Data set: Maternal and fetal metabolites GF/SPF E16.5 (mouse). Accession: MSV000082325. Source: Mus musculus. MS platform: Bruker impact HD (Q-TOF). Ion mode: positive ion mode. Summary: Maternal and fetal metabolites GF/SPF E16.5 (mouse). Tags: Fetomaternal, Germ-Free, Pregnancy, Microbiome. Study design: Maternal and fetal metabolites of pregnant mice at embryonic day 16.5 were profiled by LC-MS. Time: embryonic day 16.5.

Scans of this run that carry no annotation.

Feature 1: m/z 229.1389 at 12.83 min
229.1401:100
210.1201:8
186.9744:15
169.7901:7
164.9712:14
120.9808:8
114.9415:11

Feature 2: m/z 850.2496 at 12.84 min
850.2487:21
445.1199:40
372.1032:22
371.1008:74
356.0693:28
355.0670:100
299.0591:32
285.0067:28
281.0495:25
223.0664:20

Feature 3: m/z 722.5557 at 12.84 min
722.5552:100
720.5527:38
720.4983:5
719.5689:9
719.5018:6
685.4350:4
185.0751:9
184.0733:93
146.9791:4
81.0725:4

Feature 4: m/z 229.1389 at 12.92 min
229.1375:100
211.1662:7
211.1203:8
204.0819:8
187.9785:7
173.9606:9
145.0417:11
142.9902:15
119.9758:32
102.0626:8

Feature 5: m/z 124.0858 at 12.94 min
124.0859:100
107.0579:1
83.0628:1

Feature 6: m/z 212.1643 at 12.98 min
210.1587:15
195.1298:21
171.0991:16
171.0694:22
130.0832:100
111.1161:11
101.0976:13

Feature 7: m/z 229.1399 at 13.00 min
229.1412:100
211.1236:4
189.1052:11
188.1140:9
186.9763:4
149.0692:14
148.0895:6
145.9585:7
143.9921:5
92.0498:11

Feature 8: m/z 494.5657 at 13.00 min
494.5651:100
493.0450:2
479.9251:2
450.0469:2
423.4698:2
388.7677:2
293.1872:2
283.0261:2
242.2792:4
204.8426:2

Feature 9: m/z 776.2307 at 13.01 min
445.1196:37
372.1038:37
371.1019:94
359.0292:27
356.0700:47
355.0674:74
299.0615:49
281.0495:43
223.0609:54
184.0726:100

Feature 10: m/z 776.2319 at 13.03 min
445.1194:55
385.2715:56
371.0997:79
356.0694:41
355.0671:100
299.0609:79
285.0073:36
281.0509:54
223.0625:62
184.0717:96

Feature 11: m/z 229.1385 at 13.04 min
229.1394:100
188.1036:13
173.0822:11
171.0847:7
163.9615:6
129.9640:7
120.9700:8
119.9772:8
116.9476:10
89.0604:9

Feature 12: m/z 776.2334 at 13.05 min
445.1210:36
385.2759:61
371.1007:90
356.0703:31
355.0681:78
299.0606:60
281.0523:53
225.0442:37
223.0628:36
184.0723:100

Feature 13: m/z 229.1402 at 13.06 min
229.1392:100
211.1244:11
188.9732:18
184.8814:9
165.9528:9
148.0895:12
145.9507:7
129.9737:17
102.0910:8
86.0959:9

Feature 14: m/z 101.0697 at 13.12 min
101.0697:100
99.0031:3
89.0010:8
79.9935:2

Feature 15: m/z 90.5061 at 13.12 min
88.0028:100
78.9979:85

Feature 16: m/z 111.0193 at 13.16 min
106.0134:36
100.0144:50
97.9976:36
97.0061:44
95.0080:24
91.0026:17
89.0002:50
88.0031:100
83.9952:60
78.9983:61

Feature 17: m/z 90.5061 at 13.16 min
88.0027:100
87.0079:13
83.8773:16
78.9955:20

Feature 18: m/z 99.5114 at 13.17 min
97.9999:28
97.0077:100
88.0041:47
82.0610:20
78.9965:52

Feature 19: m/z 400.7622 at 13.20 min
390.7571:37
390.2527:69
389.7563:26
389.2565:96
381.2487:28
380.2521:69
372.2406:28
371.7426:31
371.2422:80
184.0717:100

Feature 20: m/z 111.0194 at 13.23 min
109.0174:23
106.0138:44
100.0133:71
97.9998:15
97.0072:80
93.0018:17
91.0059:14
88.0035:100
79.9972:9
78.9981:41

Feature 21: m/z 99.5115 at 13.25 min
98.0062:29
97.0085:87
92.9998:11
92.9473:8
91.0259:8
89.0014:38
88.0043:100
83.9975:11
79.9974:7
78.9977:40

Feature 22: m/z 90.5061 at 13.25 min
89.0039:6
88.0038:100
78.9986:21

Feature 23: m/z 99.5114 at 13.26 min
98.0039:21
97.0088:51
93.0010:11
89.0021:25
88.0032:100
83.9977:12
79.9967:7
78.9985:44
74.9345:4

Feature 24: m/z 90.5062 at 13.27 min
89.0020:10
88.0036:100
87.0036:5
83.9960:6
79.9964:5
78.9981:32

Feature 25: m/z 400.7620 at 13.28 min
390.7543:21
390.2529:38
389.7547:32
389.2545:100
380.7507:17
380.2481:43
379.2528:16
372.2448:18
371.2472:40
184.0725:77

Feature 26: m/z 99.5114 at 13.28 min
98.0072:59
97.0086:100
96.0113:5
93.0051:9
92.9456:7
89.0005:31
88.0029:100
83.9960:9
79.9957:14
78.9988:20

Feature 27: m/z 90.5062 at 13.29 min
89.0013:6
88.0035:100
87.0042:4
83.9959:5
78.9978:25
77.9993:5

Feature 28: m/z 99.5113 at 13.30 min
98.0040:29
97.1294:5
97.0081:100
93.0012:35
90.0002:6
89.0010:51
88.0031:100
87.0044:7
84.9950:5
78.9990:80

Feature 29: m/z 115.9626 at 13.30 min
115.9620:100
110.9608:2
105.9426:4
105.9312:5
104.9491:6
102.9430:11
92.9470:20
91.9614:4
78.9392:4
74.9367:28

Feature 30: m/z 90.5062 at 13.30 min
89.0014:7
88.0037:100
87.0039:19
83.9966:7
78.9986:33
77.9984:5
